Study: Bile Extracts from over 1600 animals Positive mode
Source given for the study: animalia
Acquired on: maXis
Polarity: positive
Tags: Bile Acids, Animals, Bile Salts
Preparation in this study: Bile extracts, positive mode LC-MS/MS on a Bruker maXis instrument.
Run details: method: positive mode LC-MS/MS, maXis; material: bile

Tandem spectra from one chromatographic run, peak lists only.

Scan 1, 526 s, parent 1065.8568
M/Z: 184.0714; 185.0790; 666.4816; 667.4830; 703.5753; 704.5006; 704.5758; 705.5798; 725.4123; 725.5558; 726.5598; 727.5552; 793.4844; 793.5499; 794.5447
rel. int.: 100; 10; 11; 7; 25; 4; 12; 5; 8; 99; 46; 9; 4; 9; 6

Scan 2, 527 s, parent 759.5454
M/Z: 184.0703; 185.0764; 226.9466; 301.1427; 542.3842; 542.4892; 666.4220; 666.4854; 667.4846; 725.4633; 725.5521; 726.5593
rel. int.: 100; 6; 5; 7; 4; 13; 4; 24; 9; 7; 30; 16

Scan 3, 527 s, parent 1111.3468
M/Z: 184.0718; 666.4911; 667.4521; 667.4948; 725.4055; 725.5573; 726.4174; 726.5568; 727.5515; 793.5618
rel. int.: 22; 16; 4; 9; 5; 100; 5; 58; 14; 4

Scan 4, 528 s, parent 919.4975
M/Z: 135.0060; 146.9746; 206.0449; 216.9114; 226.9537; 354.8634; 514.8701; 542.4213; 542.4861; 543.4203; 543.4957; 544.4811; 666.4894; 667.4800; 668.4478; 725.3525; 725.4258; 725.5526; 726.4869; 726.5641; 727.5591; 837.6893; 853.7023
rel. int.: 7; 6; 5; 7; 4; 4; 4; 11; 28; 5; 20; 6; 52; 25; 5; 7; 6; 100; 9; 19; 12; 4; 5

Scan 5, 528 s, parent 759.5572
M/Z: 184.0711; 185.0756; 226.9441; 542.4886; 543.4848; 666.4092; 666.4518; 666.4980; 667.4870; 725.4797; 725.5519; 726.5640; 727.5754
rel. int.: 100; 4; 5; 11; 5; 4; 12; 11; 7; 9; 22; 10; 4

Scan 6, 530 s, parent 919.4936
M/Z: 146.9774; 164.9838; 200.9536; 216.9165; 226.9573; 309.9843; 370.9568; 469.3122; 542.3623; 542.4868; 543.4877; 544.4813; 666.2953; 666.4884; 667.2361; 667.4862; 668.4487; 668.4874; 725.2344; 725.3506; 725.5556; 726.3804; 726.5474; 727.5599; 728.5538
rel. int.: 9; 5; 6; 5; 5; 4; 4; 4; 4; 33; 11; 4; 4; 44; 4; 27; 5; 10; 4; 6; 100; 5; 49; 13; 6

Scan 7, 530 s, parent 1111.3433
M/Z: 184.0751; 404.9257; 542.4633; 666.4656; 667.4885; 703.5656; 725.3765; 725.5579; 726.5582; 727.5723; 793.5793; 794.5256
rel. int.: 8; 4; 5; 17; 9; 4; 4; 100; 42; 14; 4; 4

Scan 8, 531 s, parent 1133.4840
M/Z: 226.9491; 542.4881; 543.4817; 666.4066; 666.4854; 667.4014; 667.4807; 668.3706; 725.4470; 725.5604; 726.4753; 726.5619; 727.5542; 793.5188
rel. int.: 6; 14; 4; 7; 40; 4; 13; 4; 12; 100; 8; 33; 10; 5

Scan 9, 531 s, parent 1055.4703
M/Z: 104.1012; 184.0778; 206.0431; 226.9512; 378.9056; 386.9251; 497.1250; 542.4122; 542.4801; 543.4961; 572.8394; 666.4911; 667.4918; 725.3831; 725.5565; 726.3917; 726.4622; 726.5623; 727.5609
rel. int.: 10; 7; 5; 18; 5; 5; 5; 7; 23; 18; 6; 48; 16; 12; 100; 8; 11; 48; 16

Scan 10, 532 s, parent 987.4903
M/Z: 135.0041; 146.9827; 216.9309; 226.9530; 282.2769; 446.9177; 452.8424; 517.2778; 520.8437; 542.4899; 543.4955; 666.4868; 667.3906; 667.4824; 668.4857; 725.4624; 725.5587; 726.4526; 726.5632; 727.5507
rel. int.: 6; 7; 10; 11; 6; 5; 5; 5; 5; 23; 14; 58; 7; 33; 8; 19; 100; 7; 74; 15

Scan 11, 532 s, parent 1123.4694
M/Z: 98.9260; 146.9841; 184.0251; 184.0722; 226.9502; 270.9882; 485.1615; 491.2997; 542.4207; 542.4833; 543.4700; 666.4897; 667.4102; 667.4951; 725.4363; 725.5549; 726.4164; 726.4580; 726.5564; 727.5695; 728.5921; 779.6282; 793.5364; 809.5797; 817.4759
rel. int.: 6; 9; 5; 53; 8; 8; 5; 6; 5; 28; 8; 36; 6; 15; 17; 100; 5; 7; 54; 10; 6; 6; 5; 5; 5

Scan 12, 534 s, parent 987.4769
M/Z: 107.0883; 146.9838; 158.9658; 196.8663; 226.9512; 312.0249; 326.9008; 352.9100; 416.8309; 440.9529; 449.9598; 456.8360; 487.2913; 542.4215; 542.4911; 543.4879; 553.4019; 559.8870; 666.4042; 666.4783; 667.3329; 667.4510; 667.5026; 668.4778; 725.5498; 726.5615; 727.5479; 788.8995
rel. int.: 5; 8; 5; 4; 5; 5; 5; 6; 5; 4; 4; 5; 5; 9; 36; 21; 5; 5; 8; 43; 5; 10; 15; 12; 100; 45; 6; 4

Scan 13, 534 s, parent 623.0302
M/Z: 125.9839; 158.9660; 168.0047; 216.9229; 226.9432; 274.9239; 287.9474; 290.9275; 291.9429; 329.9585; 331.9430; 351.9524; 351.9728; 353.9476; 371.9647; 393.9748; 413.9194; 413.9739; 415.9211; 415.9673; 455.9892; 457.9686; 475.9829; 477.9714; 540.0109; 541.0125; 558.0190; 623.0383
rel. int.: 11; 12; 15; 38; 15; 13; 12; 15; 19; 13; 29; 12; 11; 16; 14; 23; 12; 20; 12; 24; 26; 13; 29; 60; 100; 15; 83; 93

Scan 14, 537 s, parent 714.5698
M/Z: 146.9798; 184.0721; 185.0759; 216.9257; 226.9457; 542.4961; 666.4590; 666.4999; 667.4988
rel. int.: 4; 100; 11; 5; 4; 14; 11; 11; 6

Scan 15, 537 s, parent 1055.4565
M/Z: 216.9241; 226.9454; 310.9270; 362.9167; 410.8801; 412.8516; 420.8801; 542.5003; 543.4722; 666.4797; 667.4007; 667.4474; 667.4891; 725.5592; 726.5574; 727.5224; 851.5175; 987.6479
rel. int.: 7; 6; 4; 4; 6; 4; 5; 15; 8; 44; 5; 11; 16; 100; 56; 5; 4; 6

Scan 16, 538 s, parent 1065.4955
M/Z: 184.0729; 185.0709; 216.9221; 226.9542; 294.9614; 336.9286; 352.9140; 420.8849; 518.9697; 520.8463; 542.4913; 666.4031; 666.4785; 667.4301; 668.4952; 703.5931; 704.5717; 725.5547; 726.3674; 726.4219; 726.5585; 727.5628; 728.5823; 793.5547; 794.5704
rel. int.: 44; 5; 6; 10; 5; 4; 4; 6; 4; 6; 5; 4; 6; 4; 8; 13; 4; 100; 4; 4; 44; 14; 8; 20; 4

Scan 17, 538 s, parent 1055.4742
M/Z: 172.0131; 184.0697; 226.9494; 258.9182; 267.1301; 352.8802; 411.1620; 516.9368; 542.2707; 542.4874; 543.4955; 606.6949; 644.4358; 666.3926; 666.4815; 667.4356; 667.4800; 668.4412; 725.5547; 726.4830; 726.5593; 754.5441; 784.5482; 794.5121
rel. int.: 5; 4; 13; 4; 5; 5; 4; 5; 6; 18; 9; 4; 4; 6; 42; 9; 15; 5; 100; 13; 43; 5; 5; 6

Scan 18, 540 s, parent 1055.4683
M/Z: 200.9119; 200.9439; 216.9138; 226.9537; 336.9295; 410.8497; 542.4821; 666.4830; 667.4828; 668.4903; 725.3073; 725.3439; 725.3878; 725.5569; 726.5732; 727.5401; 883.4268
rel. int.: 7; 4; 10; 21; 5; 4; 18; 25; 11; 6; 6; 7; 8; 100; 31; 9; 4

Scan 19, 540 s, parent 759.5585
M/Z: 120.9859; 124.9967; 146.9828; 158.9683; 184.0733; 185.0732; 216.9191; 226.9522; 284.9259; 294.9400; 352.8927; 542.4849; 543.4888; 666.4792; 667.4788; 725.5565; 726.5442
rel. int.: 4; 4; 11; 5; 100; 10; 13; 27; 5; 5; 11; 15; 4; 21; 5; 11; 8

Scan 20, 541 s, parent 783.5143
M/Z: 134.9925; 146.9832; 184.0711; 200.9505; 216.9217; 218.9220; 226.9468; 232.9096; 244.9726; 270.9805; 271.9836; 388.8610; 426.8669; 542.4908; 542.5659; 543.4889; 577.5244; 654.6207; 666.4864; 667.4174; 667.4849; 668.4720; 725.5509; 726.5530; 727.5511; 781.0014; 781.1038; 781.1973
rel. int.: 9; 28; 81; 13; 13; 8; 24; 6; 6; 8; 6; 6; 5; 83; 5; 36; 7; 6; 100; 13; 30; 7; 62; 28; 6; 5; 13; 24

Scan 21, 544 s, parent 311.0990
M/Z: 210.0776; 259.0748; 264.0299; 264.0595; 265.0526; 279.0698; 280.0710
rel. int.: 4; 9; 7; 8; 5; 100; 15

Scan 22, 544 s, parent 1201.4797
M/Z: 135.0038; 135.0188; 158.9639; 206.0502; 216.9258; 226.9561; 240.0947; 299.0249; 313.1161; 352.8640; 355.0717; 356.0640; 359.0221; 429.0981; 430.0941; 542.4868; 543.4824; 666.4776; 667.4996; 705.7419; 725.4831; 725.5590; 726.5090; 726.5542; 727.5129; 727.5796; 793.5472; 801.5352
rel. int.: 5; 5; 12; 5; 7; 17; 5; 5; 5; 5; 6; 7; 7; 9; 6; 7; 6; 25; 13; 5; 29; 100; 16; 27; 9; 5; 7; 5

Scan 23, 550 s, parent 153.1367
M/Z: 96.0800; 111.0931; 125.1066; 137.1003; 153.1370
rel. int.: 8; 11; 12; 5; 100

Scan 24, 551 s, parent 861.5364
M/Z: 135.0033; 146.9779; 158.9612; 176.0673; 200.9555; 216.9180; 226.9230; 226.9552; 270.9741; 310.9424; 336.9259; 542.3494; 542.4140; 542.4948; 543.4404; 543.4917; 544.4926; 666.3029; 666.4855; 667.4918; 668.4525; 725.3713; 725.5559; 726.4540; 726.5635; 727.5635; 858.0903; 859.1684
rel. int.: 13; 15; 12; 7; 13; 14; 6; 22; 13; 8; 5; 8; 5; 43; 9; 32; 7; 13; 100; 31; 8; 6; 78; 10; 34; 14; 5; 6

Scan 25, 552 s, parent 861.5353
M/Z: 134.9979; 146.9808; 164.9996; 184.0685; 200.9054; 200.9436; 216.9175; 226.8945; 226.9513; 260.9433; 270.9727; 284.9069; 352.8932; 366.8819; 396.9210; 404.9171; 542.4922; 543.4531; 543.4899; 544.4949; 666.3869; 666.4807; 667.4872; 668.4918; 725.4472; 725.5550; 726.5507; 727.5463
rel. int.: 9; 24; 9; 8; 6; 13; 12; 7; 35; 6; 14; 8; 7; 7; 8; 6; 74; 12; 29; 11; 8; 100; 40; 29; 8; 73; 38; 11

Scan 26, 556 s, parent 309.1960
M/Z: 153.1153; 259.0710; 264.0461; 278.9832; 279.0729; 280.0706
rel. int.: 4; 6; 11; 8; 100; 6

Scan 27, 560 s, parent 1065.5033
M/Z: 146.9805; 158.9633; 176.0700; 216.8813; 216.9232; 226.9218; 226.9510; 268.9565; 270.9796; 294.9283; 315.0022; 328.9095; 336.9205; 362.9208; 395.1158; 396.8823; 420.8881; 476.8234; 532.9055; 542.4799; 658.8029; 666.4810; 725.4766; 725.5536; 726.5576; 727.5560; 734.8194; 938.5789
rel. int.: 6; 6; 7; 8; 8; 8; 27; 6; 12; 6; 6; 6; 6; 7; 6; 5; 7; 6; 5; 11; 6; 21; 7; 100; 36; 11; 6; 6

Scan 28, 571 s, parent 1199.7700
M/Z: 135.0032; 158.9636; 207.0765; 216.9281; 225.0429; 226.9502; 239.0849; 294.9476; 299.0602; 310.9383; 355.0740; 362.9255; 418.9982; 420.8969; 429.0848; 464.8873; 566.8972; 666.4448; 667.4824; 684.8901; 725.5675; 726.5140; 726.5805; 1197.7434; 1199.7771
rel. int.: 9; 4; 4; 4; 9; 13; 4; 4; 4; 4; 6; 5; 4; 7; 6; 4; 4; 4; 4; 4; 17; 4; 7; 6; 100

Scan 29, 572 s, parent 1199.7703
M/Z: 135.0011; 158.9627; 207.0338; 216.9239; 226.9490; 239.0923; 299.0576; 345.2012; 352.9012; 355.0629; 369.1253; 429.1025; 430.9033; 447.0906; 452.8154; 456.8181; 472.8831; 648.9196; 656.8069; 666.4114; 667.4901; 725.4819; 725.5554; 726.5594; 1199.7688
rel. int.: 7; 6; 5; 12; 24; 13; 7; 6; 9; 12; 6; 5; 6; 5; 7; 5; 7; 5; 9; 5; 8; 5; 22; 9; 100

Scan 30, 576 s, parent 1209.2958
M/Z: 135.0022; 158.9660; 167.0506; 200.9501; 216.9161; 218.9078; 226.9501; 239.0622; 239.0990; 270.9766; 294.9380; 355.0569; 356.0227; 362.9223; 420.7874; 437.1875; 462.8759; 472.9193; 532.9172; 634.8734; 725.4335; 725.4977; 725.5532; 726.5619; 734.8051; 1207.0923; 1207.2905; 1209.2808
rel. int.: 16; 11; 8; 8; 17; 8; 48; 10; 9; 20; 11; 8; 8; 13; 8; 8; 8; 8; 11; 11; 7; 9; 16; 10; 10; 9; 91; 100

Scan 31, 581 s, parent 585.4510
M/Z: 120.9871; 135.0059; 158.9572; 160.9638; 190.9138; 200.9477; 216.9213; 226.9554; 244.9826; 271.1757; 274.8697; 315.9162; 529.3826; 530.4019; 585.4464
rel. int.: 4; 11; 10; 3; 6; 10; 6; 7; 5; 6; 3; 4; 6; 3; 100

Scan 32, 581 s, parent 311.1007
M/Z: 176.0452; 257.0619; 264.0470; 277.0737; 279.0705; 280.0752
rel. int.: 5; 6; 6; 7; 100; 16

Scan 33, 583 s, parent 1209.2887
M/Z: 198.0254; 200.9509; 222.0825; 225.0346; 226.9528; 256.9549; 270.9767; 275.1180; 313.1045; 402.7716; 422.8802; 430.9091; 474.9398; 498.9062; 530.8273; 666.4869; 666.8359; 725.4572; 725.5309; 725.5967; 726.5468; 909.7762; 910.8017; 1022.5128; 1207.1204; 1207.2159; 1207.2970; 1209.2902
rel. int.: 6; 10; 6; 8; 49; 7; 10; 6; 7; 8; 7; 12; 7; 7; 7; 11; 8; 7; 7; 8; 11; 6; 7; 6; 8; 25; 100; 99

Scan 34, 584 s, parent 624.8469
M/Z: 158.9638; 162.0536; 175.0349; 176.0652; 200.9492; 216.9225; 218.9207; 226.9528; 283.2592; 297.2766; 362.9252; 393.9580; 404.1150; 413.9757; 455.9689; 475.9900; 477.9865; 539.9780; 540.0057; 558.0067; 621.9123; 622.0308; 623.0342
rel. int.: 32; 6; 4; 5; 7; 37; 13; 54; 6; 8; 6; 9; 4; 5; 8; 8; 14; 22; 19; 5; 7; 100; 25

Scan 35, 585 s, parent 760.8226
M/Z: 134.9978; 158.9617; 162.0445; 176.0626; 184.0688; 216.9202; 218.9111; 226.9501; 227.9501; 265.2731; 270.9446; 284.9124; 288.0716; 294.9375; 326.9017; 352.8906; 353.8707; 354.8967; 362.9319; 420.8826; 484.2260; 691.5347
rel. int.: 7; 32; 6; 6; 22; 50; 12; 100; 6; 4; 5; 10; 5; 4; 4; 9; 5; 9; 5; 12; 4; 5

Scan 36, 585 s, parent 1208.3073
M/Z: 134.9972; 149.0437; 158.9639; 226.9467; 228.9507; 270.9252; 270.9775; 297.9860; 299.0526; 312.0473; 352.8173; 359.0263; 362.9097; 392.8868; 404.9221; 429.1017; 430.9125; 462.8750; 498.9070; 591.1843; 725.5540; 726.5465; 727.5586; 883.7513; 884.7437; 896.7674; 932.7648; 1208.2986
rel. int.: 8; 8; 9; 46; 6; 9; 18; 6; 6; 6; 6; 7; 8; 5; 6; 6; 10; 8; 7; 6; 10; 9; 6; 12; 7; 6; 7; 100

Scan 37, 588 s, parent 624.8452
M/Z: 134.9969; 158.9393; 158.9638; 200.9358; 216.9216; 218.9118; 226.9527; 269.9469; 270.9650; 294.9298; 351.9661; 352.8951; 393.9726; 413.9786; 475.9742; 477.9608; 539.9730; 540.0055; 622.0281; 623.0192
rel. int.: 6; 7; 17; 5; 34; 11; 58; 4; 5; 4; 6; 8; 8; 12; 7; 8; 19; 13; 100; 18

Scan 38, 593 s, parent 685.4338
M/Z: 685.4340
rel. int.: 100

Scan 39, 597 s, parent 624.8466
M/Z: 158.9583; 200.9530; 216.9185; 218.9173; 226.9471; 228.9509; 475.9863; 477.9832; 540.0067; 558.0133; 621.8169; 621.9108; 622.0304; 623.0338
rel. int.: 21; 6; 24; 17; 53; 5; 5; 8; 18; 4; 4; 5; 100; 27

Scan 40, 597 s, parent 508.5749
M/Z: 158.9700; 176.0655; 177.0105; 216.9229; 256.3004; 284.3175; 508.5729
rel. int.: 2; 7; 4; 3; 7; 5; 100

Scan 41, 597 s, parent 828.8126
M/Z: 135.0049; 158.9583; 206.8964; 208.8943; 216.9209; 218.8974; 218.9223; 226.9497; 264.2703; 270.9690; 284.8712; 284.9023; 294.9351; 298.0253; 351.2054; 352.8950; 362.9192; 362.9547; 420.8952; 437.1998; 461.7855; 542.5002; 576.9850; 649.6340; 825.6595; 826.6456
rel. int.: 8; 11; 5; 6; 52; 5; 20; 100; 11; 13; 6; 8; 11; 7; 5; 28; 25; 9; 20; 6; 5; 7; 5; 6; 16; 6

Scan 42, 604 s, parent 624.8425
M/Z: 135.0007; 158.9633; 176.0689; 200.9492; 216.8567; 216.9219; 218.9173; 226.9499; 248.9167; 269.2397; 270.9864; 282.2234; 283.2705; 297.2697; 331.9480; 352.9628; 415.9765; 455.9738; 475.9841; 477.9544; 539.9667; 540.0113; 558.0212; 621.8684; 621.9235; 622.0320; 622.9783; 623.0358
rel. int.: 5; 27; 6; 11; 5; 56; 12; 64; 6; 4; 5; 4; 7; 4; 8; 5; 8; 9; 10; 6; 7; 21; 7; 7; 13; 100; 6; 24

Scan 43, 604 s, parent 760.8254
M/Z: 101.0713; 158.9615; 159.9683; 184.0725; 200.9545; 204.9638; 216.8771; 216.9236; 218.9234; 226.9503; 228.9468; 260.9539; 270.9776; 284.8952; 336.9176; 352.8449; 352.8949; 354.9018; 355.8885; 362.9147; 415.9598; 420.8833; 422.8626; 461.1638; 490.2484; 490.8600; 504.8872; 758.6894
rel. int.: 4; 27; 6; 17; 9; 5; 7; 63; 15; 100; 5; 6; 8; 6; 10; 11; 37; 6; 4; 17; 5; 13; 5; 4; 4; 5; 4; 5

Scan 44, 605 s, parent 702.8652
M/Z: 158.9629; 184.0707; 185.0772; 216.9225; 226.9497
rel. int.: 17; 100; 7; 5; 66

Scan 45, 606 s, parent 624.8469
M/Z: 150.9332; 158.9621; 216.9190; 218.9190; 226.8930; 226.9510; 274.9258; 283.2579; 294.9308; 297.2752; 311.2824; 352.8977; 352.9579; 393.9825; 413.9745; 415.9609; 455.9702; 475.9897; 477.9435; 477.9825; 497.0071; 539.9999; 558.0150; 621.9261; 622.0263; 622.8885; 623.0330
rel. int.: 5; 24; 54; 19; 5; 67; 7; 7; 8; 5; 5; 5; 4; 6; 10; 4; 9; 7; 4; 16; 4; 14; 9; 8; 100; 4; 22

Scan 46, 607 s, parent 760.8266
M/Z: 135.0063; 158.9640; 173.0001; 184.0713; 200.9482; 216.9200; 218.8707; 218.9168; 226.9496; 259.9473; 270.9812; 294.9365; 311.9998; 328.2356; 336.9117; 352.8979; 354.9006; 362.9311; 420.8890; 430.9074; 432.8122
rel. int.: 14; 31; 5; 14; 8; 80; 7; 19; 100; 5; 6; 10; 4; 4; 6; 6; 8; 9; 17; 4; 6

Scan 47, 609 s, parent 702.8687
M/Z: 158.9654; 184.0728; 185.0786; 226.9502; 227.9558; 362.9217
rel. int.: 23; 100; 6; 80; 6; 5

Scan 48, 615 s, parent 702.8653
M/Z: 158.9602; 184.0726; 185.0760; 226.9511; 294.9420; 362.9250
rel. int.: 22; 100; 7; 73; 5; 5

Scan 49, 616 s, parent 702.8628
M/Z: 158.9590; 184.0718; 185.0795; 216.9194; 226.8960; 226.9485; 227.9478; 294.9394; 362.9124
rel. int.: 24; 79; 8; 7; 6; 100; 4; 5; 5

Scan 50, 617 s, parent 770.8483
M/Z: 158.9382; 158.9628; 162.0502; 216.9184; 226.9494; 227.9352; 270.9702; 294.9419; 362.9257; 396.9254; 430.9161
rel. int.: 6; 18; 5; 5; 100; 4; 7; 13; 15; 4; 8

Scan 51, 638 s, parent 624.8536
M/Z: 134.9991; 158.9592; 200.9545; 216.9236; 218.9164; 226.9548; 297.2814; 331.9566; 352.9161; 393.9566; 457.9886; 475.9987; 477.9911; 538.0132; 540.0140; 557.9913; 621.9346; 622.0340; 623.0442
rel. int.: 6; 16; 6; 35; 6; 28; 4; 4; 7; 5; 4; 5; 7; 5; 14; 6; 16; 100; 27
